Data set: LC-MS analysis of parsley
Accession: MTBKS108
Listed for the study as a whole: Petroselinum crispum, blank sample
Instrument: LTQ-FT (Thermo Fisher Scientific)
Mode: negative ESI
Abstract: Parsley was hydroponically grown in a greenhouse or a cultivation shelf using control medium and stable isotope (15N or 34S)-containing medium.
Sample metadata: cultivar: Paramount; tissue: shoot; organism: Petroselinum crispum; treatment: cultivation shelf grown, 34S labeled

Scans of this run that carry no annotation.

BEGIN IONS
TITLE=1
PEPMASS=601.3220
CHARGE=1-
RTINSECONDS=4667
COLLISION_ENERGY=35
585.0016 4
583.2051 5
566.1059 4
557.1906 15
379.0906 3
341.2383 100
323.2003 26
319.3975 6
269.1560 7
END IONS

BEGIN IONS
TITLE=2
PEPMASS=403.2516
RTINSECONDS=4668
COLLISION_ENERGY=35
394.2399 4
388.0720 6
385.2816 44
376.1599 4
374.8359 5
359.0230 9
358.0259 5
357.1897 100
343.3044 8
339.3671 72
331.0797 4
311.1826 3
END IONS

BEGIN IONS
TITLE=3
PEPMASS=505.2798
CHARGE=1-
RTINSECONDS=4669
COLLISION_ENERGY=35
432.4148 38
431.3306 100
414.3979 21
413.3818 51
144.9812 8
END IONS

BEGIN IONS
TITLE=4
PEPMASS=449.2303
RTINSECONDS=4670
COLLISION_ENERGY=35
434.3444 4
432.3957 4
431.1965 37
418.8162 6
417.2463 8
414.6541 4
406.1384 9
405.4453 8
404.2513 5
403.2348 14
400.8958 4
390.1414 7
364.8808 4
273.0625 5
225.9035 6
200.0815 5
171.0200 11
152.9085 100
END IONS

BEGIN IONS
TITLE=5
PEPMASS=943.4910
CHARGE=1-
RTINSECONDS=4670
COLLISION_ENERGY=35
925.1964 24
924.3769 25
900.0364 26
899.2162 92
875.3546 20
852.8587 42
842.9691 38
781.7241 28
759.1612 100
719.2433 11
573.4391 42
END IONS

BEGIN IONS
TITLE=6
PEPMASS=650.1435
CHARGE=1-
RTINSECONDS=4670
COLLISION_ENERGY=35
635.4341 8
632.8140 27
631.3845 24
627.5042 22
614.3679 21
613.1964 11
610.3007 12
606.3867 100
604.5109 19
603.2858 57
586.3373 9
578.2032 9
562.6709 8
554.3917 8
547.4232 8
513.8350 8
505.8922 12
502.0952 8
END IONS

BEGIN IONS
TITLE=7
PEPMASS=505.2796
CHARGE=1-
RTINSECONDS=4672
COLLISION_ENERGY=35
432.3143 41
431.3328 100
414.3811 20
413.3761 50
145.0336 7
END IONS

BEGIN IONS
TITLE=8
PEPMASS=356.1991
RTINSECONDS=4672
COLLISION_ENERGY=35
341.1768 25
338.2144 100
337.2619 33
328.3496 43
312.3412 8
271.0995 11
243.0415 6
241.1306 15
220.1698 29
218.9984 14
215.2290 9
214.2033 90
213.1181 12
205.1090 44
199.0695 9
189.1570 16
188.0298 31
136.0627 10
END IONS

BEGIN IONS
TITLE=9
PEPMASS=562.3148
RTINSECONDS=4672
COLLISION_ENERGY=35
502.3420 100
431.2535 6
269.0399 32
END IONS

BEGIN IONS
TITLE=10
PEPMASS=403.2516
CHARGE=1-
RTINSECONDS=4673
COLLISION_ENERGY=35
389.1819 3
385.1853 44
375.0956 14
371.0293 5
369.1496 4
367.2845 6
359.3374 8
357.2421 100
339.3794 71
316.9400 4
311.0949 3
275.1037 4
252.9959 5
211.0413 4
205.1456 8
END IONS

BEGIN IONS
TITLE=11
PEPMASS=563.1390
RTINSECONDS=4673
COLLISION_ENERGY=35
545.4079 5
503.4301 23
502.3581 100
443.1664 4
431.2342 22
311.1868 4
269.1023 99
END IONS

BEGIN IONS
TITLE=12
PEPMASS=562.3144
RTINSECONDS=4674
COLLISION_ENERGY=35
502.3447 100
431.2186 5
269.1488 22
END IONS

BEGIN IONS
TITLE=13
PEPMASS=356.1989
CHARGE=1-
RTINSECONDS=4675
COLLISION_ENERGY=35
341.3398 35
338.2273 100
337.3001 22
323.2075 8
311.2464 7
299.2685 14
281.3087 11
271.2115 9
241.1219 12
220.1898 26
215.2383 9
214.0720 95
205.2084 45
189.0805 13
188.1807 28
166.9767 7
165.1063 12
136.0825 11
END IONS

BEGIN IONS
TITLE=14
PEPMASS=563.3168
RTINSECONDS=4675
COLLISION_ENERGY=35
503.3276 74
502.3700 10
431.2209 12
270.1935 6
269.0765 100
END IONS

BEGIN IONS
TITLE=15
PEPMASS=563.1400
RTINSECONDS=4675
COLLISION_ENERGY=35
503.3436 27
502.3547 100
431.2946 12
269.1256 47
END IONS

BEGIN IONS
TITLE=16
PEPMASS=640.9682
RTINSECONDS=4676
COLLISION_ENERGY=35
623.4499 4
622.8495 58
613.3022 6
608.3886 13
597.2981 7
596.3433 5
595.3226 8
581.2462 5
579.2081 7
578.3771 8
565.2865 7
558.9767 17
545.3376 13
531.0467 100
474.3708 5
446.1385 9
286.1614 4
275.1073 6
END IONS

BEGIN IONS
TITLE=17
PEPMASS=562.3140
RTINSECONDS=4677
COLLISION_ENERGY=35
502.4229 100
269.1074 11
END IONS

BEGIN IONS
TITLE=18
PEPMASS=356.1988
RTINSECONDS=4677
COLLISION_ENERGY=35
341.3093 28
339.2557 8
338.3455 92
328.3082 27
313.3584 7
271.2805 8
241.1680 9
220.1648 21
219.1509 25
215.0800 11
214.1691 100
213.0730 15
205.1368 36
202.1158 9
189.1432 18
188.0158 47
135.9858 8
135.0131 8
END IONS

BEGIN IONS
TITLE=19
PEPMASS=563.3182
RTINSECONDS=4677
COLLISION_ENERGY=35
503.3766 100
502.4099 8
443.2883 3
431.1693 12
311.0911 3
270.1637 3
269.1468 98
END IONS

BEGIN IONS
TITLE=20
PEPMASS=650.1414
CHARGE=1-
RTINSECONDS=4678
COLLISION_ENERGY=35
641.4588 8
636.4547 5
635.2870 6
632.0364 14
624.0945 7
617.5195 26
614.8853 12
607.9573 6
606.2232 100
604.6971 12
603.3768 18
577.3722 11
516.1015 14
493.3804 13
492.3478 6
489.3221 5
429.4280 6
318.9176 11
END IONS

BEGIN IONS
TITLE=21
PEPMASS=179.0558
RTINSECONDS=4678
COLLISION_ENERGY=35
164.0719 37
161.0007 100
159.0892 11
150.9459 5
142.8637 4
140.8343 7
135.0510 6
118.9391 6
117.0161 8
END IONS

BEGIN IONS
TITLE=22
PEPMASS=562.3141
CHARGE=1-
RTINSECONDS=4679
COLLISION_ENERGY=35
503.3380 100
502.4534 24
431.2444 12
269.1115 54
END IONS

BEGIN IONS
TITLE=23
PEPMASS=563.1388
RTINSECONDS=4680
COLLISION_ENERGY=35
503.4340 25
502.3820 100
431.3487 4
269.1204 24
END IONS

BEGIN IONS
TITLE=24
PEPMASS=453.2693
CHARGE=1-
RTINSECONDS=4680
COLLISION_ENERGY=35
435.1430 5
407.4269 100
END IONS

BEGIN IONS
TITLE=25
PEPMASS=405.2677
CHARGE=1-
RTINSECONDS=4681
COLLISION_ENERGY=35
389.3257 100
361.3514 11
343.3590 12
END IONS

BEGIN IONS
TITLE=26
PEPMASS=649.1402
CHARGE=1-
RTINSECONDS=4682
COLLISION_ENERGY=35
631.3068 6
613.7458 3
605.2705 100
603.4965 6
602.3632 24
565.3781 5
563.0813 4
395.4298 3
324.2589 3
276.8666 3
END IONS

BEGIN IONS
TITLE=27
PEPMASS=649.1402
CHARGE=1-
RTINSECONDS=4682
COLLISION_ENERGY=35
635.3211 6
632.5370 21
631.3750 17
606.8942 9
606.2438 100
604.3773 14
578.3853 10
570.3956 11
563.4564 4
504.7773 5
466.2831 4
460.1768 4
448.5399 6
398.2356 5
396.2405 6
341.3161 6
328.3031 5
280.2236 9
END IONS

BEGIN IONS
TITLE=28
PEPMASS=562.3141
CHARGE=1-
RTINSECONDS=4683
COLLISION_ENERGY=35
504.4511 100
503.6071 30
502.3958 9
432.3147 3
270.1722 32
END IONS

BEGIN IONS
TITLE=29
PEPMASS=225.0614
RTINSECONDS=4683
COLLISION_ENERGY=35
209.0675 7
207.1258 100
179.0336 30
END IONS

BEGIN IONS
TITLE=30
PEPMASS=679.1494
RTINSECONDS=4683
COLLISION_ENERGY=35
661.3259 4
660.6234 5
635.2266 100
632.9730 5
471.4962 12
END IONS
